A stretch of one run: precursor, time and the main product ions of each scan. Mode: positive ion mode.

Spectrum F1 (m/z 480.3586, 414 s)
184.0778 / 100.0
104.1115 / 69.8
165.0950 / 69.6
125.0040 / 39.6
86.1007 / 27.2
240.1032 / 26.9
181.0314 / 20.2
205.1257 / 15.8
425.3444 / 13.3
149.0999 / 12.3

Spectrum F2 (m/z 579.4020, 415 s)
367.3384 / 100.0
385.3482 / 58.0
141.0225 / 42.6
368.3424 / 30.8
241.1985 / 19.4
386.3531 / 17.8
255.2138 / 16.2
259.2092 / 16.1
187.1517 / 12.6
147.1213 / 12.3

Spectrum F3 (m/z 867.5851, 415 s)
131.0742 / 100.0
795.5487 / 62.6
796.5563 / 26.9
189.1191 / 25.6

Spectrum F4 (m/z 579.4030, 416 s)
367.3377 / 100.0
385.3491 / 58.9
141.0216 / 45.6
368.3416 / 27.8
386.3500 / 20.2
241.1987 / 18.1
255.2152 / 17.5
187.1522 / 14.0
259.2098 / 12.9
577.3632 / 12.6

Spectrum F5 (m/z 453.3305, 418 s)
115.0413 / 100.0
361.2731 / 29.7
137.0647 / 23.4
335.1698 / 20.9
165.0949 / 17.0
353.1812 / 16.6
116.0425 / 12.7
123.0476 / 11.1
95.0909 / 11.0
147.1193 / 10.3

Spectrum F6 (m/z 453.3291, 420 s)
137.0617 / 100.0
165.0965 / 97.6
149.1008 / 81.9
115.0418 / 78.3
335.1676 / 70.8
135.1234 / 67.3
95.0904 / 66.1
151.0788 / 59.1
337.2183 / 44.4

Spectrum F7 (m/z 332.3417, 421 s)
240.2716 / 100.0
91.0595 / 90.9
241.2755 / 18.2
92.0621 / 7.6

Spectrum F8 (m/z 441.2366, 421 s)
149.1001 / 100.0
189.1312 / 74.7
337.2056 / 54.5
165.0944 / 44.6
355.2209 / 39.5
150.1047 / 23.4
161.1379 / 21.1
203.1468 / 20.1
205.1256 / 17.6
175.1157 / 16.2

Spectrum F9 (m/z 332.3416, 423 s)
240.2721 / 100.0
91.0593 / 58.9
241.2772 / 13.4
92.0636 / 3.6

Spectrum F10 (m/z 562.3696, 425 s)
526.3433 / 100.0
526.8448 / 86.5
131.0742 / 69.2
117.0964 / 33.6
429.2945 / 27.2
201.0996 / 24.1
560.3604 / 21.2
175.1359 / 19.8
355.2644 / 19.8
103.0780 / 18.3

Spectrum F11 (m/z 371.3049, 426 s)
147.1220 / 100.0
149.1368 / 79.3
133.1046 / 79.0
135.1212 / 78.9
161.1371 / 76.5
159.1202 / 54.1
121.1057 / 52.6
175.1510 / 50.2
215.1830 / 49.5
107.0898 / 48.3

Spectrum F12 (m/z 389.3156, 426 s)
371.2963 / 100.0
135.1207 / 50.0
147.1211 / 44.3
149.1363 / 42.1
161.1363 / 39.4
133.1057 / 36.0
215.1824 / 35.7
107.0908 / 32.4
372.3011 / 27.5
121.1055 / 27.2

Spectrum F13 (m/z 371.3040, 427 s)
161.1364 / 100.0
149.1380 / 99.8
109.1061 / 98.4
147.1201 / 87.7
135.1198 / 84.1
159.1216 / 78.0
175.1533 / 74.6
95.0884 / 66.4
123.1230 / 66.4
105.0756 / 64.5

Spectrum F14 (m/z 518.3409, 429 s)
117.0937 / 100.0
87.0499 / 72.0
482.3103 / 59.1
515.3452 / 56.0
157.1283 / 54.2
175.1335 / 44.9
99.0836 / 34.7
516.3780 / 33.8

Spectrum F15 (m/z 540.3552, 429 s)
132.1053 / 100.0
103.0423 / 58.1
86.1018 / 57.2
157.1295 / 54.2
203.0724 / 47.6
99.0854 / 45.9
117.0979 / 44.1
175.1360 / 39.7
504.3217 / 35.8
279.0938 / 35.4

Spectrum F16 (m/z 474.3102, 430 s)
438.2934 / 100.0
165.0943 / 89.4
438.7927 / 57.4
201.0997 / 39.9
353.2004 / 32.3
135.1208 / 28.2
439.2910 / 27.8
131.0747 / 27.1
161.1398 / 23.8
170.1227 / 22.4

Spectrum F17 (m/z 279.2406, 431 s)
225.1890 / 100.0
81.0765 / 46.4
211.1720 / 45.1
95.0906 / 38.1
239.2049 / 30.1
107.0906 / 26.1
133.1069 / 22.9
135.1211 / 22.9
107.0531 / 22.2
161.1365 / 22.2

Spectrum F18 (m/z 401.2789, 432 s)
151.0794 / 100.0
191.1108 / 41.2
205.1258 / 13.3
152.0836 / 11.5
177.0938 / 9.1
192.1142 / 5.4
206.1274 / 4.4
149.1361 / 4.2
195.1434 / 4.0
123.0860 / 3.5

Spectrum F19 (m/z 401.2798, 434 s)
151.0792 / 100.0
191.1110 / 38.9
177.0951 / 11.2
152.0823 / 8.8
205.1230 / 7.0
95.0912 / 5.8
123.0847 / 5.7
135.1203 / 4.7
149.1377 / 4.1
107.0902 / 4.0

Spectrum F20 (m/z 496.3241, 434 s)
155.0134 / 100.0
116.0749 / 98.0
462.2772 / 87.2
477.3036 / 73.0
124.0475 / 59.5

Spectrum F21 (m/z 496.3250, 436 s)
155.0154 / 100.0
166.0939 / 33.4
98.9881 / 20.8

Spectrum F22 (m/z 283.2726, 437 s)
135.1213 / 100.0
121.1056 / 89.4
107.0907 / 85.5
95.0904 / 84.0
149.1371 / 80.9
83.0911 / 75.5
281.2506 / 73.3
93.0748 / 60.5
109.1058 / 59.8
97.1059 / 56.2

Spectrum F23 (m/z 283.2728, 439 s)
107.0909 / 100.0
121.1052 / 99.0
135.1214 / 98.8
93.0748 / 84.7
83.0905 / 72.2
95.0902 / 71.8
97.1061 / 68.1
81.0750 / 67.6
149.1364 / 66.2
97.0692 / 62.6

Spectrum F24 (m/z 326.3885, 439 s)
186.2258 / 100.0
187.2289 / 13.7
95.0905 / 11.0
306.2827 / 10.3
81.0752 / 9.1
184.2104 / 9.1
109.1053 / 7.1
307.2691 / 4.3
93.0742 / 3.4
149.1371 / 3.3

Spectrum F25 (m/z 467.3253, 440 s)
465.3024 / 100.0
149.1000 / 61.7
317.2527 / 55.4
339.2307 / 47.2
135.1235 / 33.5
151.0836 / 32.0
318.2516 / 29.7

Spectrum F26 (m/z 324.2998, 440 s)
186.2257 / 100.0
95.0903 / 84.1
81.0751 / 70.8
306.2828 / 63.1
109.1058 / 43.0
67.0599 / 28.2
93.0749 / 27.3
307.2688 / 21.4
133.1055 / 20.6
107.0903 / 20.0

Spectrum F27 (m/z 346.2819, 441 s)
179.1470 / 100.0
293.2096 / 47.0

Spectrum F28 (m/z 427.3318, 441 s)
151.0795 / 100.0
191.1121 / 42.2
357.2330 / 27.5
339.2278 / 21.3
107.0914 / 14.8
165.0948 / 10.2
109.1054 / 10.0
133.1070 / 9.9
153.0589 / 9.5
362.2386 / 9.2

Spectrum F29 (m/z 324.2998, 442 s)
186.2258 / 100.0
81.0750 / 52.5
95.0904 / 46.9
306.2838 / 34.8
109.1063 / 32.6
67.0601 / 17.2
93.0745 / 16.6
91.0595 / 14.3
307.2834 / 12.8
107.0910 / 12.7

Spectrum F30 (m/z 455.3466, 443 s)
115.0412 / 100.0
133.1059 / 17.6
363.2910 / 17.1
355.2021 / 12.1
137.1400 / 10.4
131.0061 / 10.3
149.0169 / 9.2
149.1371 / 9.2
105.0740 / 8.6
151.0801 / 8.5

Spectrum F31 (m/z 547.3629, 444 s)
184.0784 / 100.0
523.3394 / 30.9
175.1364 / 29.7
117.0955 / 28.3
518.3516 / 24.4
236.0782 / 22.2
133.9739 / 18.5
545.3435 / 16.8
375.1999 / 16.1
103.0435 / 15.5

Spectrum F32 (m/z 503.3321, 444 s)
467.3112 / 100.0
467.8132 / 49.2
468.3087 / 19.4
501.3450 / 16.4
500.3792 / 14.3
122.0336 / 13.0
467.2621 / 9.2
201.1017 / 8.5

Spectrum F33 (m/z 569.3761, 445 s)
165.0959 / 100.0
540.3575 / 42.5
117.0954 / 30.9
403.1712 / 30.9
87.0499 / 22.4
157.1283 / 22.1

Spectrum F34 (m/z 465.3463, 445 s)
294.3200 / 100.0
295.3204 / 37.3
312.3270 / 27.8
109.1058 / 23.9
165.0969 / 23.1
149.1008 / 21.7
381.2780 / 17.7
155.0182 / 15.7
93.0742 / 15.5

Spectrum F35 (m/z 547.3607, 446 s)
184.0757 / 100.0
104.1103 / 28.7
375.1962 / 22.8
518.3365 / 21.9
147.1209 / 17.4
233.1757 / 15.1
532.3784 / 14.5
524.3400 / 14.2

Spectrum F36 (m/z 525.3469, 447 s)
184.0769 / 100.0
131.0730 / 23.5
496.3315 / 22.7
104.1106 / 20.4
496.8335 / 20.4
357.1649 / 18.6
117.0967 / 16.5
313.2066 / 16.5
81.0742 / 14.4
397.2149 / 13.8

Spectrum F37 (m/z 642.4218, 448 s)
606.3961 / 100.0
131.0754 / 58.5
346.2746 / 44.1
606.9000 / 41.7
321.2453 / 29.6
117.0969 / 15.7
189.1135 / 15.4
542.2503 / 13.2
103.0813 / 11.5
607.4082 / 11.5

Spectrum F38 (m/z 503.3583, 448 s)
501.3565 / 100.0
503.3642 / 7.5
500.3778 / 2.6
87.0494 / 2.3

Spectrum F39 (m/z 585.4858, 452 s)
279.2351 / 100.0
261.2224 / 33.2
297.2449 / 32.4
583.3591 / 30.1
280.2385 / 22.0
135.1211 / 14.7
95.0911 / 14.5
547.3488 / 14.4
123.1208 / 12.9
253.2195 / 12.3

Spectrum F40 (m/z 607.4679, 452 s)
165.0956 / 100.0
337.2371 / 77.5
605.3720 / 38.4
605.8733 / 25.6
131.0748 / 18.4
306.0807 / 14.5
263.1663 / 12.0
338.2462 / 10.8
207.1062 / 10.3
166.0987 / 10.1

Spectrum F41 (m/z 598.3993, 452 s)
462.2685 / 100.0
562.3691 / 76.4
562.8806 / 49.2
131.0742 / 46.8
175.1365 / 34.1
337.2540 / 30.6
463.2740 / 25.9
279.2350 / 22.6
117.0957 / 20.7
338.2613 / 20.3

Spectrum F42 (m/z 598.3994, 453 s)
462.2684 / 100.0
562.3738 / 59.1
117.0946 / 53.3
463.2715 / 43.9
337.2572 / 43.1
562.8727 / 41.3
157.1246 / 37.3
403.3589 / 35.6
175.1384 / 31.5
131.0758 / 26.4

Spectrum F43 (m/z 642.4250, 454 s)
117.0952 / 100.0
606.3962 / 53.9
175.1381 / 40.4
233.1747 / 37.5
87.0453 / 34.5
613.4016 / 33.1
369.1809 / 32.9
186.1277 / 30.2
542.2453 / 25.6
279.2305 / 25.0

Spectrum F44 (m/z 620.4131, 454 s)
540.0076 / 100.0
558.0151 / 34.8
477.9923 / 33.3
475.9958 / 27.0
393.9707 / 23.7
415.9719 / 15.5
541.0117 / 14.1
455.9886 / 13.9
413.9771 / 9.9
457.9887 / 7.2

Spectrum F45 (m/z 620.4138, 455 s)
540.0055 / 100.0
477.9917 / 37.2
558.0153 / 29.8
393.9742 / 19.2
455.9897 / 19.1
475.9971 / 16.5
541.0107 / 13.4
413.9786 / 13.3
415.9749 / 11.2
331.9545 / 7.0

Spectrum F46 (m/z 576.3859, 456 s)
117.0960 / 100.0
87.0495 / 65.6
175.1348 / 49.6
547.3699 / 42.4
157.1247 / 40.9
103.0430 / 40.1
137.1115 / 36.3
540.3577 / 35.2
108.0911 / 33.2
131.0726 / 31.1

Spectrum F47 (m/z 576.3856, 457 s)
175.1369 / 100.0
87.0494 / 81.0
117.0967 / 69.5
547.3708 / 40.8
276.0663 / 36.6
79.0686 / 35.4
108.0911 / 34.0
233.1781 / 29.8
491.2817 / 22.3
317.1618 / 21.4

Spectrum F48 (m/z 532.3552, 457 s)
496.3330 / 100.0
496.8304 / 87.6
497.3369 / 49.7
131.0734 / 18.8
259.1421 / 10.0

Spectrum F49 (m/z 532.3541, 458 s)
496.3303 / 100.0
496.8379 / 32.2
131.0764 / 23.6
497.3343 / 17.5
119.0891 / 10.4
201.0977 / 9.2

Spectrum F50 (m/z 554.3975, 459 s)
157.1270 / 100.0
175.1385 / 89.0
123.9580 / 83.9
108.0893 / 74.8
121.9654 / 67.1
99.0836 / 65.2
117.0956 / 61.3
103.0410 / 54.8

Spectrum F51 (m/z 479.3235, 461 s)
395.2587 / 100.0
396.2626 / 46.5
327.1994 / 44.2
165.0953 / 43.0
187.0383 / 26.6
231.1418 / 15.9

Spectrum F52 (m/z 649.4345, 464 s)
613.4073 / 100.0
117.0957 / 73.1
613.9016 / 68.2
175.1377 / 62.3
131.0728 / 42.6
614.4066 / 38.7
103.0811 / 28.2
646.4171 / 27.9
137.1115 / 27.5
115.0841 / 26.6

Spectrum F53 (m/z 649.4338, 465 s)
117.0957 / 100.0
613.4030 / 80.8
131.0737 / 76.2
175.1394 / 74.3
613.9030 / 71.2
279.2360 / 47.9
647.4380 / 46.0
614.4047 / 40.6
99.0870 / 37.1
157.1273 / 32.2

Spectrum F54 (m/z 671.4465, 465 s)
117.0962 / 100.0
175.1377 / 69.4
642.4292 / 55.5
233.1773 / 50.4
87.0492 / 47.2
642.9223 / 45.7
108.0899 / 32.3
389.2579 / 30.6
103.0425 / 30.0
115.0786 / 28.8

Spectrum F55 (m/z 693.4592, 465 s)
117.0959 / 100.0
108.0901 / 53.1
175.1370 / 43.7
133.0898 / 31.8
157.1276 / 25.4
664.9437 / 25.4

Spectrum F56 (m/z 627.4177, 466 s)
624.0358 / 100.0
117.0958 / 45.1
175.1366 / 31.3
591.4008 / 28.6
233.1788 / 18.7
317.1814 / 18.7
625.0363 / 16.0
598.3924 / 14.7
335.1916 / 14.4
157.1270 / 13.5

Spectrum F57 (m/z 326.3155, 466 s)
308.2967 / 100.0
309.2827 / 63.4
95.0900 / 37.5
83.0906 / 31.3
121.1062 / 29.5
135.1210 / 29.3
310.2877 / 28.4
97.1060 / 24.6
93.0740 / 22.6
81.0755 / 21.4

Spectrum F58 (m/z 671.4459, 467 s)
348.2903 / 100.0
349.2928 / 15.4
117.0968 / 4.3
175.1357 / 2.6
233.1777 / 2.3

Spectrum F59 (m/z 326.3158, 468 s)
308.2990 / 100.0
309.2841 / 55.1
95.0900 / 52.9
83.0900 / 36.1
121.1058 / 33.8
109.1055 / 30.1
135.1201 / 28.5
81.0762 / 21.5
69.0762 / 21.0
107.0891 / 20.4

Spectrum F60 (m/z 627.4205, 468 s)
624.0352 / 100.0
117.0969 / 69.6
175.1384 / 61.1
233.1798 / 37.9
598.3950 / 36.7
157.1240 / 33.5
87.0483 / 23.3
361.1834 / 21.0
625.0337 / 17.5
108.0897 / 16.0

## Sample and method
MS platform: impact
Study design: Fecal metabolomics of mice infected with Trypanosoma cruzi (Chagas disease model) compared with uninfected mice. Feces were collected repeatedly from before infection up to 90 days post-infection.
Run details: run type: pooled QC; method: LC-MS C18 positive ESI, maXis Impact
Tags: Chagas, fecal, Trypanosoma cruzi
Accession: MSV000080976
